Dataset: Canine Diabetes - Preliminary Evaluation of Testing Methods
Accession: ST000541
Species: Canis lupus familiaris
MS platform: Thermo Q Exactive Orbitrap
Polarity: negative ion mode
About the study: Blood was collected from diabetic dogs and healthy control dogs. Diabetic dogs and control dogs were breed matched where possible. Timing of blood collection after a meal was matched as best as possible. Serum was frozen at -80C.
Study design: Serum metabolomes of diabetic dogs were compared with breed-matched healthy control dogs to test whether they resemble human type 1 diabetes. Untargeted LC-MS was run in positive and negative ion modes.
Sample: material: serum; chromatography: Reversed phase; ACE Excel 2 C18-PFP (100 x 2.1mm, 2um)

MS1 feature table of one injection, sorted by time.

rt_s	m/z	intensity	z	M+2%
457	652.229	1.0e5	1	-
457	875.283	9.9e4	1	-
457	293.114	8.9e4	-	-
457	262.072	8.8e4	-	-
457	278.105	8.8e4	-	-
457	181.051	8.2e4	-	-
457	215.092	8.2e4	-	-
457	134.036	7.6e4	-	-
457	116.050	5.3e5	-	-
457	201.067	2.9e5	-	-
457	132.995	2.7e5	-	-
457	133.968	9.3e4	-	-
457	164.047	8.9e4	-	-
457	313.057	7.8e4	-	-
457	279.099	3.6e5	1	-
457	219.078	1.8e5	1	-
457	260.103	1.4e5	-	-
457	74.024	1.4e5	-	-
457	261.087	1.4e5	-	-
457	301.060	1.4e5	-	-
457	237.043	1.1e5	-	-
457	208.062	1.0e5	-	-
457	358.187	1.0e5	-	-
457	93.007	1.0e5	-	-
457	82.971	9.7e4	-	-
457	159.093	9.5e4	-	-
457	445.128	8.8e4	-	-
457	231.088	7.4e4	-	-
458	165.019	3.9e5	1	-
458	133.014	3.9e5	-	-
458	497.142	3.6e5	1	7
458	655.226	1.9e5	1	-
458	665.182	1.7e5	1	-
458	650.213	1.5e5	-	-
458	494.144	1.4e5	-	-
458	94.980	1.0e5	-	-
458	142.066	9.8e4	-	-
458	181.000	9.8e4	-	-
458	187.061	1.5e5	-	-
458	183.030	1.3e5	-	-
458	116.035	1.3e5	-	-
458	233.012	1.1e5	-	-
458	507.097	1.1e5	-	-
458	323.042	8.5e4	-	-
458	263.038	2.1e5	-	-
458	347.110	1.1e5	-	-
458	717.197	9.0e4	1	-
458	243.088	7.4e4	-	-
458	113.024	1.0e5	-	-
458	136.040	1.6e5	-	-
458	175.025	1.6e5	-	-
458	320.102	9.7e4	-	-
458	124.052	8.7e4	-	-
458	117.019	8.5e4	-	-
458	259.119	8.1e4	-	-
458	262.045	7.8e4	-	-
459	173.093	3.0e5	-	-
459	130.087	2.8e5	1	-
459	323.012	1.2e5	-	-
459	380.060	1.1e5	-	-
459	269.069	7.8e4	-	-
459	339.057	3.2e5	1	-
459	270.052	2.7e5	-	-
459	202.072	1.7e5	-	-
459	97.004	1.4e5	-	-
459	349.013	1.3e5	1	-
459	158.061	9.6e4	-	-
459	258.098	8.3e4	-	-
459	329.029	7.7e4	-	-
459	92.007	2.0e5	-	-
459	401.028	1.1e5	-	-
459	119.947	8.4e4	-	-
459	372.093	2.7e5	1	-
460	261.007	1.3e5	1	-
460	273.013	1.1e5	1	-
461	317.993	5.7e5	1	-
461	399.060	4.9e5	1	-
461	377.078	4.7e5	1	-
461	245.994	4.3e5	1	31
461	226.028	4.0e5	1	32
461	324.010	2.4e5	1	-
461	216.030	1.9e5	-	-
461	300.012	1.8e5	1	-
461	385.981	1.6e5	-	-
461	379.094	1.4e5	1	-
461	287.960	1.3e5	-	-
461	278.031	1.2e5	1	-
461	304.044	1.0e5	-	-
461	307.965	8.2e4	-	-
461	164.836	1.6e5	-	-
461	234.040	8.6e4	-	-
461	245.103	8.5e4	-	-
461	162.839	5.3e5	-	-
461	160.842	5.1e5	-	-
461	92.007	2.0e5	-	-
462	230.956	8.5e4	-	-
462	259.108	5.1e5	1	-
462	243.992	9.0e4	-	-
463	127.040	9.2e4	-	-
463	138.056	4.4e5	1	-
463	184.062	2.4e5	1	-
463	182.046	2.3e5	-	-
463	250.033	8.1e4	-	-
463	178.978	7.4e4	-	-
464	218.946	1.4e5	-	-
464	198.936	8.7e4	-	-
464	249.088	2.5e5	1	-
464	222.080	1.4e5	1	-
464	217.018	1.3e5	1	-
465	293.114	5.5e5	1	-
465	315.096	7.8e4	-	-
466	279.990	1.0e5	1	-
466	89.024	2.5e5	-	-
467	350.128	9.0e4	1	-
467	92.025	1.4e5	-	-
467	318.065	1.2e5	1	-
468	218.997	1.2e5	-	-
468	199.059	1.8e5	-	-
468	212.072	1.4e5	1	-
468	231.033	2.5e5	1	4
468	235.026	1.8e5	-	-
468	270.008	9.8e4	-	-
469	173.093	3.3e5	1	-
469	146.961	2.3e5	-	-
469	130.087	3.6e5	1	-
469	137.024	1.8e5	-	-
470	305.034	1.6e5	1	-
470	211.061	3.5e5	1	-
470	202.072	3.1e5	1	-
470	201.077	7.6e4	-	-
471	241.119	1.7e5	1	-
471	181.049	9.0e4	-	-
472	171.066	9.1e4	-	-
472	282.989	8.2e4	-	-
473	226.070	9.2e4	-	-
473	238.070	1.7e5	1	-
473	239.104	1.6e5	1	-
473	183.066	1.3e5	-	-
474	229.959	4.5e5	-	-
474	229.017	8.5e4	1	-
474	401.181	1.9e5	1	-
475	170.944	8.1e4	-	-
475	274.033	9.2e4	1	-
475	243.171	1.5e5	1	-
475	297.061	9.7e4	1	-
475	119.947	9.4e4	-	-
476	246.038	7.3e4	-	-
476	319.151	7.9e4	-	-
476	127.077	9.8e4	-	-
477	282.989	1.8e5	1	-
477	92.025	1.3e5	-	-
477	263.104	2.3e5	1	-
477	227.129	1.2e5	1	-
478	245.012	3.3e5	1	4
478	248.096	9.5e4	1	-
478	230.997	5.7e5	1	3
478	186.056	1.8e5	-	-
478	245.129	1.0e5	1	-
478	349.087	8.4e4	1	-
478	303.081	4.3e5	1	4
478	162.023	2.4e5	1	5
478	157.051	2.1e5	-	-
478	302.070	9.3e4	-	-
479	222.026	2.0e5	1	9
479	377.146	1.8e5	1	-
479	178.018	1.7e5	-	-
479	329.075	1.3e5	1	-
479	170.871	8.1e4	-	-
479	153.056	2.3e5	-	-
479	319.076	2.1e5	1	-
479	189.030	1.4e5	1	35
479	421.137	1.4e5	1	-
479	243.992	9.7e4	1	-
479	376.138	8.8e4	-	-
479	267.046	8.6e4	-	-
480	435.141	1.9e5	1	-
480	227.997	1.3e5	1	-
480	227.129	7.4e4	-	-
480	401.182	2.7e5	1	-
480	224.002	2.6e5	1	5
481	218.997	2.0e5	1	-
481	297.061	1.1e5	1	-
481	187.007	2.0e5	1	5
482	181.051	1.8e5	-	-
482	273.091	1.5e5	1	-
482	297.005	9.6e4	1	-
482	609.146	1.0e5	1	-
482	226.087	4.0e5	1	-
483	240.085	4.1e5	1	-
483	130.087	1.3e5	-	-
483	302.056	1.0e5	-	-
483	230.056	8.7e4	-	-
483	308.074	7.9e4	-	-
484	241.119	2.8e5	1	-
484	239.997	1.4e5	1	-
484	305.070	1.1e5	1	-
484	258.008	1.5e5	1	-
484	260.023	8.6e4	-	-
485	92.025	1.3e5	-	-
485	129.976	8.5e4	-	-
486	230.997	2.0e5	1	-
486	167.039	1.3e5	-	-
486	226.070	2.4e5	1	-
486	164.102	8.8e4	-	-
486	286.089	1.1e5	1	-
486	259.072	9.3e4	1	-
486	281.139	8.9e4	-	-
486	431.172	3.6e5	1	5
486	345.040	3.0e5	1	-
486	251.059	2.8e5	1	33
486	351.057	2.2e5	1	-
486	261.088	1.9e5	1	-
486	361.013	9.8e4	1	-
486	273.041	9.7e4	-	-
486	413.028	9.0e4	1	-
486	515.125	7.3e4	1	-
487	171.066	1.3e5	1	-
487	180.067	1.2e5	-	-
487	127.077	1.2e5	-	-
487	210.077	1.1e5	-	-
487	240.985	8.1e4	-	-
487	284.006	9.8e4	1	-
488	153.019	3.4e5	1	-
488	245.012	1.6e5	1	5
488	440.251	8.8e4	1	-
488	242.997	5.3e5	1	4
489	135.045	2.8e5	-	-
489	92.007	1.9e5	-	-
489	201.113	9.4e4	1	-
490	306.102	3.6e5	1	4
491	277.002	2.2e5	1	4
491	297.061	1.4e5	1	-
491	745.842	1.0e5	2	-
491	185.028	2.9e5	1	-
491	230.997	8.0e4	-	-
493	79.956	2.1e5	-	-
493	232.044	9.3e4	1	-
493	258.992	7.7e4	-	-
493	242.013	1.1e5	-	-
493	308.073	2.0e5	1	-
493	278.143	7.6e4	-	-
494	302.056	4.7e5	1	-
494	345.203	3.7e5	1	-
494	230.056	3.3e5	-	-
494	208.075	3.2e5	-	-
494	367.185	1.8e5	1	-
494	232.053	1.2e5	-	-
494	370.043	1.1e5	-	-
494	318.029	7.4e4	-	-
494	407.089	3.9e5	1	4
494	297.970	2.0e5	1	66
494	210.071	9.9e4	-	-
494	92.007	2.2e5	-	-
494	232.117	2.0e5	1	-
494	231.032	1.5e5	-	-
494	158.847	1.3e5	-	-
494	323.979	9.4e4	-	-
494	164.836	5.9e5	1	14
494	79.957	5.4e5	1	5
494	280.993	2.1e5	-	-
494	425.012	1.9e5	1	15
494	132.045	1.5e5	1	-
494	210.994	1.5e5	-	-
494	180.030	1.3e5	-	-
494	470.069	1.3e5	1	8
494	145.087	1.0e5	-	-
494	357.933	9.4e4	-	-
495	261.124	1.7e5	1	-
495	291.959	1.3e5	-	-
495	212.325	9.5e4	-	-
495	168.836	7.8e4	-	-
495	269.961	4.3e5	-	-
495	296.980	1.4e5	-	-
495	341.960	5.0e5	1	-
495	347.977	3.6e5	1	-
495	306.101	1.9e5	1	10
495	271.958	1.6e5	-	-
495	409.947	1.2e5	1	-
495	170.833	1.1e5	-	-
495	172.830	8.6e4	-	-
495	172.868	1.1e5	-	-
495	74.024	9.2e4	-	-
496	158.082	2.8e5	1	-
496	228.043	9.9e4	1	30
496	209.093	8.4e4	-	-
496	427.058	7.8e4	1	-
496	260.054	5.4e5	1	-
496	322.024	1.4e5	1	-
496	74.024	1.1e5	-	-
496	250.025	8.8e4	-	-
497	371.135	1.4e5	-	-
497	250.072	3.2e5	1	3
497	230.103	1.1e5	1	-
498	100.004	1.5e5	-	-
498	197.963	7.5e4	-	-
498	199.098	8.8e4	1	-
499	332.125	1.2e5	1	-
499	226.018	9.4e4	1	-
499	171.066	9.3e4	-	-
499	185.028	8.5e4	1	-
500	247.119	2.3e5	1	-
500	288.099	1.3e5	1	-
500	327.066	4.2e5	1	5
500	202.108	2.0e5	1	-
501	203.002	1.1e5	1	-
501	213.964	1.6e5	1	-
502	164.927	5.9e5	1	-
502	225.113	3.6e5	1	-
502	232.915	9.6e4	-	-
502	308.117	2.7e5	1	4
502	257.103	7.3e4	1	-
502	181.054	7.3e4	-	-
503	137.024	1.5e5	-	-
503	129.976	1.1e5	-	-
503	327.066	3.0e5	1	4
504	153.019	7.8e4	-	-
504	221.045	2.3e5	1	-
505	203.083	1.8e5	-	-
505	119.947	9.9e4	-	-
505	176.072	9.8e4	1	-
505	170.944	7.7e4	-	-
506	202.109	2.9e5	1	-
506	217.108	7.8e4	-	-
506	207.077	1.4e5	1	-
506	164.072	9.8e4	1	-
506	187.007	7.6e4	-	-
506	243.974	6.1e5	1	9
506	75.027	2.3e5	1	-
506	302.115	1.3e5	1	-
507	340.045	1.5e5	1	-
507	240.047	7.9e4	-	-
507	75.027	3.3e5	1	5
507	334.028	2.8e5	1	5
507	262.028	2.1e5	1	36
507	279.018	1.8e5	1	-
507	84.045	1.6e5	-	-
507	220.065	1.1e5	1	-
507	409.147	8.0e4	1	-
507	402.015	7.7e4	-	-
507	353.060	3.8e5	1	4
508	230.013	5.5e5	-	-
508	336.052	7.6e4	-	-
509	239.092	7.8e4	-	-
509	89.024	2.2e5	1	-
509	186.114	7.8e4	-	-
509	295.013	2.7e5	1	-
509	223.014	2.5e5	1	34
509	301.031	1.5e5	-	-
509	250.033	1.2e5	1	-
509	172.098	1.1e5	-	-
509	203.083	9.2e4	-	-
509	353.101	7.5e4	-	-
510	361.223	1.5e5	-	-
510	201.088	1.4e5	-	-
510	429.083	1.1e5	1	-
510	290.929	1.0e5	-	-
510	420.128	8.5e4	1	-
510	158.847	1.1e5	-	-
510	312.024	7.4e4	-	-
511	316.035	5.7e5	1	-
511	487.155	4.6e5	1	4
511	114.019	4.5e5	1	-
511	322.052	3.8e5	1	-
511	290.041	3.7e5	1	30
511	257.934	1.4e5	-	-
511	71.013	1.2e5	-	-
511	170.833	8.8e4	-	-
511	232.452	7.6e4	-	-
511	509.136	7.5e4	1	-
511	164.836	4.8e5	1	12
511	384.023	1.8e5	1	-
511	362.041	1.2e5	1	-
511	275.104	8.8e4	-	-
511	309.101	1.1e5	1	-
511	243.033	3.0e5	1	-
511	157.087	2.3e5	-	-
511	203.002	3.2e5	1	7
511	170.871	2.3e5	-	-
511	172.868	1.4e5	-	-
511	126.881	1.0e5	-	-
511	128.878	8.2e4	-	-
512	253.035	3.8e5	1	-
512	179.038	2.3e5	-	-
513	107.050	4.1e5	1	-
513	165.019	7.4e4	-	-
513	219.027	1.5e5	1	-
513	318.101	9.2e4	-	-
514	195.064	5.9e5	1	2
514	257.034	1.6e5	1	-
514	263.051	8.8e4	-	-
514	236.056	8.6e4	-	-
514	351.065	7.7e4	1	-
514	175.097	3.0e5	1	-
514	237.044	9.0e4	1	26
515	193.035	1.6e5	1	-
516	232.028	4.5e5	1	5
516	166.051	8.8e4	-	-
516	317.075	1.4e5	1	-
516	190.051	1.4e5	1	-
516	336.073	1.3e5	1	-
